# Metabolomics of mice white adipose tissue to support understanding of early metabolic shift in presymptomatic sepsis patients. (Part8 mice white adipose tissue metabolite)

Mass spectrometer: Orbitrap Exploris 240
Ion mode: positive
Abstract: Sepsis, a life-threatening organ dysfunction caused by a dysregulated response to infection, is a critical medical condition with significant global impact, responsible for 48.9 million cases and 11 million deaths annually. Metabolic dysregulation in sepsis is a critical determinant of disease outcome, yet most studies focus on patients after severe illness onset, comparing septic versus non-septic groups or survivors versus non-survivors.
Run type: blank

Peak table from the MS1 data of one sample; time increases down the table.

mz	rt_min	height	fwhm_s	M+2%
175.133	6.78	5.3e4	5	-
221.115	6.78	3.7e4	3	-
430.265	6.78	3.7e4	3	-
311.686	6.79	2.6e5	2	-
312.201	6.79	2.2e5	3	-
622.365	6.79	2.0e5	3	-
402.270	6.79	1.4e5	3	-
173.081	6.79	1.4e5	3	-
201.160	6.79	6.0e4	4	-
253.141	6.79	5.8e4	11	-
227.090	6.79	5.7e4	5	-
215.125	6.80	3.0e5	6	-
117.091	6.80	2.6e5	9	-
346.324	6.80	2.4e5	3	-
91.054	6.80	6.1e4	7	-
105.070	6.80	5.9e4	6	-
198.112	6.80	4.4e4	23	-
88.022	6.81	2.1e5	3	-
328.233	6.81	2.0e5	4	-
311.207	6.81	1.9e5	5	-
139.123	6.81	8.4e4	3	-
364.834	6.81	3.8e4	47	-
188.093	6.82	2.3e5	3	-
131.052	6.82	1.2e5	3	-
594.370	6.82	8.4e4	3	-
327.141	6.82	4.7e4	6	-
192.102	6.82	4.5e4	5	-
239.089	6.82	3.9e4	3	-
304.696	6.83	2.5e5	3	-
333.699	6.83	2.3e5	3	-
504.302	6.83	2.1e5	3	-
350.217	6.83	1.9e5	3	-
342.212	6.83	1.9e5	3	-
296.183	6.83	1.8e5	3	-
143.070	6.83	1.5e5	4	-
308.936	6.83	4.5e4	54	-
175.096	6.83	3.9e4	8	-
153.091	6.84	3.5e5	5	-
202.144	6.84	3.1e5	4	-
152.107	6.84	2.9e5	3	-
125.096	6.84	2.9e5	19	-
142.123	6.84	2.1e5	3	-
135.080	6.84	1.8e5	3	-
203.128	6.84	1.2e5	4	-
97.101	6.84	9.2e4	7	-
184.133	6.84	9.0e4	5	-
182.118	6.84	8.4e4	5	-
274.165	6.84	5.4e4	3	-
283.152	6.84	5.4e4	4	-
157.086	6.84	4.6e4	5	-
95.049	6.84	4.3e4	46	-
213.148	6.84	3.7e4	6	-
232.154	6.85	2.9e5	3	-
211.133	6.85	2.5e5	9	-
214.144	6.85	2.1e5	3	-
231.123	6.85	1.0e5	3	-
159.102	6.85	8.0e4	4	-
284.207	6.85	6.7e4	5	-
444.807	6.85	6.0e4	41	-
254.138	6.85	5.0e4	4	-
79.054	6.85	4.8e4	4	-
166.086	6.85	4.3e4	52	-
136.990	6.85	4.3e4	80	-
154.123	6.86	1.4e5	7	-
446.296	6.86	8.8e4	3	-
119.086	6.86	8.2e4	5	-
104.071	6.86	5.4e4	81	-
267.925	6.86	4.4e4	35	-
326.709	6.88	4.6e5	3	-
364.225	6.88	2.6e5	3	-
186.149	6.88	2.3e5	5	-
187.133	6.88	1.8e5	5	-
355.712	6.88	1.5e5	3	-
210.089	6.88	1.4e5	4	-
190.077	6.88	7.0e4	41	-
450.825	6.88	4.6e4	22	-
189.112	6.88	4.1e4	4	-
109.101	6.89	4.6e5	7	-
548.328	6.89	1.8e5	3	-
372.259	6.89	1.8e5	5	-
255.120	6.89	1.1e5	3	-
287.149	6.89	1.0e5	34	-
163.039	6.89	9.7e4	7	-
67.054	6.89	7.8e4	5	-
719.054	6.90	1.2e5	3	-
241.068	6.91	4.8e5	3	-
140.107	6.91	4.4e5	3	-
95.085	6.91	4.4e5	8	-
386.238	6.91	3.3e5	3	-
283.105	6.91	2.6e5	3	-
112.112	6.91	1.5e5	3	-
128.071	6.91	8.1e4	83	-
248.900	6.91	8.0e4	93	-
348.722	6.92	5.0e5	3	-
239.089	6.92	3.4e5	3	-
155.070	6.92	2.5e5	3	-
199.097	6.92	2.0e5	3	-
111.044	6.92	1.8e5	5	-
237.170	6.92	1.5e5	9	-
228.232	6.92	1.1e5	3	-
490.322	6.92	5.7e4	5	-
128.107	6.93	2.4e5	4	-
702.652	6.93	8.6e4	7	-
298.877	6.93	7.0e4	38	-
255.232	6.93	7.0e4	349	-
125.032	6.93	6.1e4	41	-
408.252	6.94	2.7e5	3	-
370.736	6.95	3.9e5	3	-
272.197	6.95	3.3e5	3	-
740.464	6.95	2.9e5	3	-
298.163	6.95	2.8e5	3	-
87.044	6.95	2.6e5	5	-
258.170	6.95	1.7e5	3	-
177.112	6.95	1.2e5	3	-
416.285	6.95	1.2e5	4	-
243.122	6.95	7.9e4	15	-
210.149	6.95	6.0e4	3	-
294.179	6.96	4.3e5	3	-
115.075	6.96	3.9e5	3	-
182.190	6.96	3.6e5	2	-
216.100	6.96	1.0e5	6	-
223.094	6.96	8.0e4	9	-
211.094	6.96	7.5e4	13	-
444.807	6.96	6.1e4	11	-
129.052	6.96	6.0e4	41	-
104.071	6.96	5.4e4	7	-
148.097	6.96	5.1e4	9	-
103.075	6.96	4.9e4	10	-
453.344	6.98	4.3e5	3	-
430.265	6.98	2.3e5	3	-
933.230	6.98	1.6e5	3	-
231.135	6.98	1.5e5	5	-
198.149	6.98	7.4e4	7	-
179.070	6.99	4.5e5	3	-
392.749	6.99	2.3e5	2	-
933.405	6.99	2.0e5	3	-
933.346	6.99	1.7e5	3	-
784.490	6.99	1.7e5	2	-
933.523	6.99	1.7e5	3	-
933.465	6.99	1.5e5	3	-
281.196	6.99	1.5e5	6	-
933.287	6.99	1.3e5	4	-
933.585	6.99	7.8e4	3	-
933.640	6.99	6.4e4	4	-
342.189	7.00	1.7e5	3	-
185.081	7.00	1.1e5	3	-
826.936	7.00	6.5e4	3	-
244.154	7.00	6.5e4	9	-
103.050	7.00	5.9e4	8	-
135.969	7.00	5.4e4	9	-
168.102	7.00	5.3e4	9	-
125.060	7.00	4.8e4	8	-
277.128	7.01	3.4e5	3	-
426.213	7.01	2.8e5	3	-
299.110	7.01	2.6e5	3	-
294.155	7.01	2.4e5	3	-
414.762	7.01	1.6e5	3	-
173.079	7.01	9.3e4	17	-
827.018	7.01	9.0e4	3	-
535.345	7.01	8.7e4	7	-
460.312	7.01	8.7e4	3	-
352.161	7.01	7.0e4	3	-
195.099	7.02	3.0e5	4	-
252.207	7.02	2.9e5	3	-
157.086	7.02	1.2e5	4	-
175.096	7.02	1.0e5	3	-
189.112	7.02	9.7e4	5	-
241.105	7.02	6.5e4	10	-
203.128	7.02	5.6e4	5	-
121.954	7.02	4.8e4	5	-
227.212	7.03	2.9e5	3	-
116.107	7.03	2.7e5	4	-
294.215	7.03	2.4e5	3	-
209.041	7.03	2.1e5	3	-
474.291	7.03	1.3e5	3	-
117.070	7.03	1.1e5	3	-
210.185	7.03	8.1e4	3	-
72.044	7.03	7.8e4	183	-
182.118	7.03	5.4e4	7	-
131.118	7.03	5.2e4	9	-
119.090	7.03	4.5e4	4	-
472.781	7.03	3.7e4	3	-
212.176	7.04	4.0e5	3	-
266.223	7.04	2.6e5	2	-
99.044	7.04	1.8e5	9	-
245.100	7.04	1.4e5	83	-
231.159	7.04	1.2e5	5	-
143.118	7.04	1.2e5	3	-
143.070	7.04	5.2e4	8	-
111.117	7.05	3.5e5	3	-
69.070	7.05	3.0e5	3	-
141.091	7.05	2.5e5	18	-
169.120	7.05	2.1e5	3	-
158.118	7.05	1.9e5	5	-
213.110	7.05	1.5e5	5	-
271.115	7.05	1.0e5	9	-
249.170	7.05	1.0e5	5	-
166.086	7.05	9.0e4	9	-
166.123	7.05	8.9e4	3	-
251.126	7.05	6.1e4	7	-
